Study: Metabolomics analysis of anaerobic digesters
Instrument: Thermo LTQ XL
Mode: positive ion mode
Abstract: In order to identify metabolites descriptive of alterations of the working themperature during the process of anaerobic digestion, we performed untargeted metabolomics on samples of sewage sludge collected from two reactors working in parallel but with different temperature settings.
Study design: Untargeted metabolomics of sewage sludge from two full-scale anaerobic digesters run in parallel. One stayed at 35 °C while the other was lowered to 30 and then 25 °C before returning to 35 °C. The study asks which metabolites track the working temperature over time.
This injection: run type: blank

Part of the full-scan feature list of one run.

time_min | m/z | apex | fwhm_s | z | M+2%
23.22 | 233.078 | 5.7e3 | 8 | - | -
23.25 | 326.067 | 1.1e4 | 26 | - | -
23.25 | 166.116 | 8.8e3 | 21 | - | -
23.25 | 496.420 | 6.9e3 | 5 | - | -
23.27 | 243.287 | 6.5e3 | 13 | - | -
23.28 | 547.402 | 6.6e3 | 16 | - | -
23.28 | 372.347 | 6.2e3 | 13 | - | -
23.30 | 146.099 | 1.0e4 | 25 | - | -
23.30 | 56.049 | 8.4e3 | 25 | - | -
23.30 | 247.209 | 7.9e3 | 92 | - | -
23.31 | 114.893 | 7.7e3 | 7 | - | -
23.31 | 524.305 | 5.7e3 | 12 | - | -
23.31 | 397.293 | 5.1e3 | 5 | - | -
23.33 | 165.109 | 2.2e5 | 5 | - | -
23.33 | 480.280 | 5.2e3 | 6 | - | -
23.34 | 60.044 | 3.6e5 | 6 | - | -
23.34 | 164.140 | 1.1e4 | 4 | - | -
23.34 | 151.096 | 8.1e3 | 15 | - | -
23.34 | 463.303 | 5.2e3 | 18 | - | -
23.34 | 77.004 | 4.9e3 | 5 | - | -
23.37 | 325.073 | 1.3e4 | 37 | - | -
23.37 | 119.089 | 4.9e3 | 7 | - | -
23.39 | 112.895 | 2.9e4 | 25 | - | -
23.39 | 224.128 | 6.5e3 | 15 | - | -
23.40 | 286.105 | 9.6e3 | 14 | - | -
23.42 | 164.140 | 1.5e4 | 19 | - | -
23.42 | 146.094 | 1.4e4 | 19 | - | -
23.42 | 167.110 | 1.1e4 | 52 | - | -
23.42 | 60.057 | 1.0e4 | 14 | - | -
23.42 | 218.033 | 6.4e3 | 15 | - | -
23.45 | 165.109 | 2.5e5 | 5 | - | -
23.45 | 465.734 | 5.7e3 | 19 | - | -
23.45 | 59.054 | 4.9e3 | 22 | - | -
23.46 | 267.172 | 7.3e3 | 35 | - | -
23.46 | 391.224 | 6.4e3 | 26 | - | -
23.46 | 274.237 | 6.3e3 | 14 | - | -
23.46 | 193.143 | 4.8e3 | 8 | - | -
23.48 | 60.063 | 2.3e4 | 42 | - | -
23.48 | 328.321 | 8.5e3 | 20 | - | -
23.48 | 219.017 | 6.7e3 | 13 | - | -
23.48 | 82.052 | 5.8e3 | 32 | - | -
23.48 | 408.368 | 5.5e3 | 9 | - | -
23.49 | 168.122 | 5.8e3 | 15 | - | -
23.49 | 158.153 | 5.8e3 | 17 | - | -
23.49 | 382.028 | 5.5e3 | 7 | - | -
23.51 | 81.987 | 2.3e4 | 25 | - | -
23.51 | 77.071 | 9.0e3 | 30 | - | -
23.51 | 345.170 | 7.1e3 | 25 | - | -
23.51 | 81.044 | 6.8e3 | 25 | - | -
23.52 | 288.117 | 7.5e3 | 13 | - | -
23.52 | 95.024 | 6.8e3 | 20 | - | -
23.52 | 166.116 | 5.4e3 | 15 | - | -
23.52 | 243.287 | 5.4e3 | 5 | - | -
23.52 | 164.092 | 5.3e3 | 5 | - | -
23.54 | 356.352 | 7.6e3 | 38 | - | -
23.54 | 59.062 | 7.5e3 | 9 | - | -
23.54 | 207.159 | 6.6e3 | 25 | - | -
23.55 | 164.079 | 1.3e4 | 33 | - | -
23.55 | 119.089 | 5.5e3 | 10 | - | -
23.55 | 164.128 | 4.9e3 | 15 | - | -
23.60 | 178.125 | 1.4e4 | 13 | - | -
23.60 | 114.893 | 8.8e3 | 10 | - | -
23.61 | 286.123 | 6.9e3 | 10 | - | -
23.61 | 111.066 | 5.0e3 | 10 | - | -
23.63 | 123.091 | 2.9e5 | 16 | - | -
23.63 | 286.107 | 1.0e4 | 14 | - | -
23.63 | 195.122 | 7.9e3 | 59 | - | -
23.63 | 69.044 | 6.0e3 | 9 | - | -
23.63 | 251.185 | 4.9e3 | 13 | - | -
23.65 | 67.029 | 6.9e3 | 8 | - | -
23.65 | 471.935 | 5.5e3 | 15 | - | -
23.65 | 164.133 | 4.8e3 | 9 | - | -
23.66 | 378.321 | 1.2e4 | 10 | - | -
23.66 | 325.072 | 1.1e4 | 12 | - | -
23.66 | 146.980 | 5.8e3 | 28 | - | -
23.68 | 345.170 | 1.1e4 | 7 | - | -
23.68 | 163.132 | 7.0e3 | 6 | - | -
23.68 | 164.122 | 6.0e3 | 8 | - | -
23.69 | 118.086 | 1.3e5 | 115 | - | -
23.69 | 182.031 | 5.7e3 | 12 | - | -
23.69 | 524.305 | 5.0e3 | 10 | - | -
23.71 | 172.152 | 6.6e3 | 24 | - | -
23.72 | 131.162 | 6.5e3 | 13 | - | -
23.74 | 397.294 | 6.5e3 | 9 | - | -
23.77 | 146.093 | 1.6e4 | 15 | - | -
23.78 | 449.216 | 1.4e4 | 15 | - | -
23.78 | 286.107 | 9.9e3 | 14 | - | -
23.80 | 114.091 | 1.6e4 | 20 | - | -
23.80 | 438.378 | 1.1e4 | 11 | - | -
23.80 | 424.363 | 5.5e3 | 6 | - | -
23.81 | 281.189 | 8.5e3 | 28 | - | -
23.83 | 164.106 | 3.8e4 | 8 | - | -
23.83 | 268.097 | 2.0e4 | 18 | - | -
23.83 | 289.113 | 7.6e3 | 14 | - | -
23.83 | 382.028 | 7.2e3 | 5 | - | -
23.83 | 67.029 | 5.1e3 | 6 | - | -
23.84 | 123.091 | 2.7e5 | 10 | - | -
23.86 | 274.237 | 5.6e3 | 13 | - | -
23.87 | 81.044 | 9.6e3 | 18 | - | -
23.87 | 268.103 | 9.4e3 | 20 | - | -
23.87 | 242.087 | 8.3e3 | 16 | - | -
23.87 | 164.122 | 7.4e3 | 7 | - | -
23.87 | 199.188 | 6.4e3 | 22 | - | -
23.89 | 164.094 | 6.0e3 | 20 | - | -
23.89 | 80.993 | 5.5e3 | 5 | - | -
23.89 | 164.125 | 5.2e3 | 13 | - | -
23.90 | 325.072 | 1.4e4 | 17 | - | -
23.92 | 81.987 | 1.9e4 | 15 | - | -
23.92 | 204.141 | 8.7e3 | 28 | - | -
23.92 | 83.060 | 8.0e3 | 34 | - | -
23.92 | 634.451 | 5.8e3 | 17 | - | -
23.92 | 452.393 | 5.8e3 | 7 | - | -
23.93 | 267.171 | 5.6e3 | 12 | - | -
23.95 | 176.139 | 5.6e4 | 48 | - | -
23.95 | 419.276 | 6.4e3 | 18 | - | -
23.95 | 239.148 | 4.9e3 | 8 | - | -
23.96 | 326.065 | 1.7e4 | 6 | - | -
23.96 | 512.414 | 5.5e3 | 8 | - | -
24.01 | 60.044 | 3.6e5 | 8 | 1 | -
24.01 | 178.125 | 1.1e4 | 37 | - | -
24.01 | 83.060 | 8.6e3 | 15 | - | -
24.01 | 167.110 | 6.1e3 | 9 | - | -
24.02 | 289.112 | 8.2e3 | 12 | - | -
24.02 | 193.143 | 6.7e3 | 7 | - | -
24.02 | 468.388 | 5.5e3 | 14 | - | -
24.02 | 424.362 | 5.4e3 | 8 | - | -
24.06 | 372.347 | 6.3e3 | 12 | - | -
24.06 | 473.932 | 4.8e3 | 8 | - | -
24.07 | 69.044 | 6.5e3 | 16 | - | -
24.07 | 96.921 | 6.3e3 | 17 | - | -
24.09 | 165.109 | 1.7e5 | 14 | - | -
24.09 | 287.116 | 8.2e4 | 37 | - | -
24.09 | 164.107 | 5.7e4 | 16 | - | -
24.09 | 262.201 | 5.9e3 | 11 | - | -
24.10 | 547.402 | 8.8e3 | 7 | - | -
24.10 | 146.099 | 7.0e3 | 31 | - | -
24.10 | 345.170 | 6.6e3 | 11 | - | -
24.12 | 397.294 | 5.4e3 | 8 | - | -
24.13 | 60.044 | 3.7e5 | 21 | - | -
24.13 | 286.107 | 1.1e4 | 32 | - | -
24.13 | 164.097 | 5.9e3 | 11 | - | -
24.15 | 382.028 | 5.7e3 | 9 | - | -
24.16 | 326.067 | 1.1e4 | 22 | - | -
24.16 | 496.420 | 5.4e3 | 12 | - | -
24.16 | 131.081 | 5.3e3 | 11 | - | -
24.19 | 164.100 | 7.1e3 | 22 | - | -
24.19 | 194.117 | 6.3e3 | 7 | - | -
24.19 | 60.045 | 4.9e3 | 9 | - | -
24.21 | 164.104 | 2.0e4 | 16 | - | -
24.21 | 164.103 | 1.8e4 | 15 | - | -
24.21 | 164.079 | 1.2e4 | 24 | - | -
24.21 | 411.322 | 9.8e3 | 5 | - | -
24.21 | 512.414 | 8.2e3 | 8 | - | -
24.21 | 207.159 | 8.0e3 | 39 | - | -
24.21 | 82.052 | 8.0e3 | 29 | - | -
24.21 | 194.644 | 7.0e3 | 84 | - | -
24.21 | 193.143 | 6.2e3 | 8 | - | -
24.21 | 59.053 | 6.2e3 | 22 | - | -
24.21 | 118.116 | 5.9e3 | 13 | - | -
24.21 | 480.281 | 5.7e3 | 5 | - | -
24.22 | 288.117 | 7.6e3 | 48 | - | -
24.22 | 233.078 | 5.5e3 | 33 | - | -
24.24 | 101.071 | 9.4e4 | 41 | - | -
24.24 | 83.060 | 8.3e3 | 9 | - | -
24.24 | 471.934 | 7.2e3 | 9 | - | -
24.24 | 424.363 | 7.0e3 | 13 | - | -
24.25 | 611.354 | 7.1e3 | 16 | - | -
24.25 | 350.326 | 7.0e3 | 6 | - | -
24.25 | 104.107 | 6.5e3 | 20 | - | -
24.25 | 263.178 | 6.2e3 | 11 | - | -
24.25 | 419.277 | 5.5e3 | 10 | - | -
24.27 | 60.057 | 6.0e3 | 19 | - | -
24.30 | 164.107 | 4.8e4 | 8 | - | -
24.30 | 325.072 | 1.5e4 | 9 | - | -
24.30 | 164.116 | 1.4e4 | 18 | - | -
24.30 | 289.113 | 6.3e3 | 25 | - | -
24.31 | 112.895 | 3.0e4 | 29 | - | -
24.33 | 168.122 | 5.1e3 | 8 | - | -
24.33 | 77.071 | 4.9e3 | 19 | - | -
24.36 | 164.120 | 9.9e3 | 5 | - | -
24.36 | 111.066 | 5.6e3 | 6 | - | -
24.36 | 412.324 | 4.9e3 | 16 | - | -
24.38 | 391.224 | 8.0e3 | 13 | - | -
24.38 | 163.968 | 6.3e3 | 20 | - | -
24.38 | 67.029 | 6.0e3 | 9 | - | -
24.39 | 81.044 | 1.1e4 | 16 | - | -
24.39 | 300.201 | 5.6e3 | 11 | - | -
24.39 | 61.047 | 5.2e3 | 24 | - | -
24.41 | 172.152 | 6.2e3 | 16 | - | -
24.41 | 471.934 | 4.8e3 | 12 | - | -
24.42 | 274.237 | 5.8e3 | 23 | - | -
24.42 | 193.143 | 5.4e3 | 24 | - | -
24.42 | 239.148 | 5.3e3 | 8 | - | -
24.42 | 328.321 | 5.2e3 | 16 | - | -
24.45 | 571.220 | 5.3e3 | 5 | - | -
24.47 | 114.091 | 1.4e4 | 20 | - | -
24.50 | 166.115 | 8.5e3 | 6 | - | -
24.50 | 496.419 | 7.4e3 | 10 | - | -
24.51 | 164.106 | 2.8e4 | 11 | - | -
24.51 | 164.099 | 7.1e3 | 10 | - | -
